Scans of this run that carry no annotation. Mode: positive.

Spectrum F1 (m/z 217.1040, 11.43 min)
above 10% of base peak: 151.946, 217.106. below 10%: 120.080, 131.971, 154.988, 169.948, 172.113, 191.961, 209.075, 212.950.

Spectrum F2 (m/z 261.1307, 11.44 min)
above 10% of base peak: 81.068, 244.985, 261.132. below 10%: 90.901, 164.990, 166.037, 223.027.

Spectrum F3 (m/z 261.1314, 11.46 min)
above 10% of base peak: 95.079, 131.972, 173.081, 185.868, 195.960, 226.105, 239.964, 243.140, 259.105, 261.134.

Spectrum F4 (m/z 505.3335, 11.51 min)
above 10% of base peak: 175.024, 503.322, 505.334. below 10%: 162.993, 206.064, 215.179, 226.954, 271.246, 371.981, 402.977.

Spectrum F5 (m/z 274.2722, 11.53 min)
above 10% of base peak: 157.051, 232.990, 274.273. below 10%: 85.104, 165.130, 176.064, 202.860, 255.017, 255.265, 256.262.

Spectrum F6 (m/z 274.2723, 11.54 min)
above 10% of base peak: 274.275. below 10%: 121.102, 125.068, 156.105, 177.003, 203.084, 204.944, 249.876, 253.927, 255.902.

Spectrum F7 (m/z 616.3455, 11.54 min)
above 10% of base peak: 243.027, 268.054, 286.070, 287.071. below 10%: 86.058, 127.037, 193.963, 207.001, 225.017, 598.326.

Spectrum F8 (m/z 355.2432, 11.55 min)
above 10% of base peak: 81.069, 102.088, 107.083, 133.099, 154.167, 188.924, 233.143, 250.176, 334.018, 353.188.

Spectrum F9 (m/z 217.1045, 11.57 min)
above 10% of base peak: 83.084, 126.038, 217.104. below 10%: 126.087.

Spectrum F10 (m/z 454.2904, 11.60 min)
above 10% of base peak: 85.099, 313.274. below 10%: 97.099, 101.059, 122.100, 173.018, 199.172, 314.251, 314.283, 451.343.

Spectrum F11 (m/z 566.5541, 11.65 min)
above 10% of base peak: 264.269, 265.271, 548.534. below 10%: 236.243, 252.265, 282.280, 519.540, 530.532, 549.543, 564.378.

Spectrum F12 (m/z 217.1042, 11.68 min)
above 10% of base peak: 135.115, 217.102.

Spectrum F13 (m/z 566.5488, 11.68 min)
above 10% of base peak: 264.267, 282.275, 548.542, 549.542. below 10%: 252.268, 265.270, 280.306, 518.527, 530.523, 564.487.

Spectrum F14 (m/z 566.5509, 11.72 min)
above 10% of base peak: 252.268, 264.269, 265.272, 282.282, 548.538, 549.546. below 10%: 82.065, 236.241, 283.281, 530.531.

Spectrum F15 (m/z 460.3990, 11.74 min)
above 10% of base peak: 121.098, 135.119, 145.099, 443.373, 457.418, 458.434, 460.395. below 10%: 107.084, 119.086, 444.384.

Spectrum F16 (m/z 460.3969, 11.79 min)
above 10% of base peak: 95.084, 109.100, 123.117, 350.288, 443.374, 444.376, 445.374, 457.424, 458.438, 460.399.

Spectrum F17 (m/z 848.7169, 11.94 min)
above 10% of base peak: 283.264, 284.266, 311.295, 312.296, 848.722. below 10%: 283.231, 443.368, 807.996, 844.670.

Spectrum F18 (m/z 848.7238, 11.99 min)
above 10% of base peak: 283.262, 284.267, 311.295, 312.299, 848.718. below 10%: 89.062, 313.300, 534.330, 569.397, 808.002.

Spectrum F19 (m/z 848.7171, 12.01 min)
above 10% of base peak: 283.264, 284.267, 311.295, 312.296, 848.721. below 10%: 95.083, 117.086, 283.145, 313.306, 597.433.

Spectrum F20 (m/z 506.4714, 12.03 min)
above 10% of base peak: 504.463, 506.475. below 10%: 148.114, 151.073, 202.161, 324.273, 392.330, 393.340, 448.398, 491.446.

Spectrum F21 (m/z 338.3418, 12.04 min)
above 10% of base peak: 93.067, 97.091, 97.103, 142.165, 171.978, 303.160, 303.299, 322.211, 336.254, 338.338.

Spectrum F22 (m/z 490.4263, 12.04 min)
above 10% of base peak: 165.090, 488.423, 488.470, 490.426. below 10%: 109.102, 130.043, 177.033, 191.099, 487.339, 487.430.

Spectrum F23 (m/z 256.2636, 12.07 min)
above 10% of base peak: 88.075, 102.088, 256.266. below 10%: 98.103, 109.097, 133.085, 135.117, 151.098, 153.129, 253.937.

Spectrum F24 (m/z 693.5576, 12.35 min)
above 10% of base peak: 534.518, 552.536, 553.536. below 10%: 313.267, 322.316, 340.316, 522.524, 554.532, 555.544, 693.563.

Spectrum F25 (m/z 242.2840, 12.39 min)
above 10% of base peak: 74.952, 107.084, 242.284. below 10%: 114.052, 155.973.

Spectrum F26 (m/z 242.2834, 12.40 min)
above 10% of base peak: 183.868, 200.199, 242.285. below 10%: 114.949, 116.972, 129.066, 130.965, 165.989, 181.127, 236.881.

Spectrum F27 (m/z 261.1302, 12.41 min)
above 10% of base peak: 261.130. below 10%: 146.962, 147.944, 190.869, 206.127, 210.879, 231.898, 237.874, 237.976.

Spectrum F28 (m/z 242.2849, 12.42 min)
above 10% of base peak: 102.945, 242.285. below 10%: 83.086, 90.976, 123.114, 132.988, 171.068, 172.001, 201.185, 202.105.

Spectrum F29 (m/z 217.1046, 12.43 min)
above 10% of base peak: 118.063, 153.040, 199.134, 217.106. below 10%: 103.027, 208.033, 214.028.

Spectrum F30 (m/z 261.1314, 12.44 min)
above 10% of base peak: 148.078, 197.115, 231.903, 238.881, 244.126, 261.133. below 10%: 199.169, 228.933, 236.970, 243.908.

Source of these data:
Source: Homo sapiens
Instrument: maXis
Run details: method: maXis QTOF LC-MS
Data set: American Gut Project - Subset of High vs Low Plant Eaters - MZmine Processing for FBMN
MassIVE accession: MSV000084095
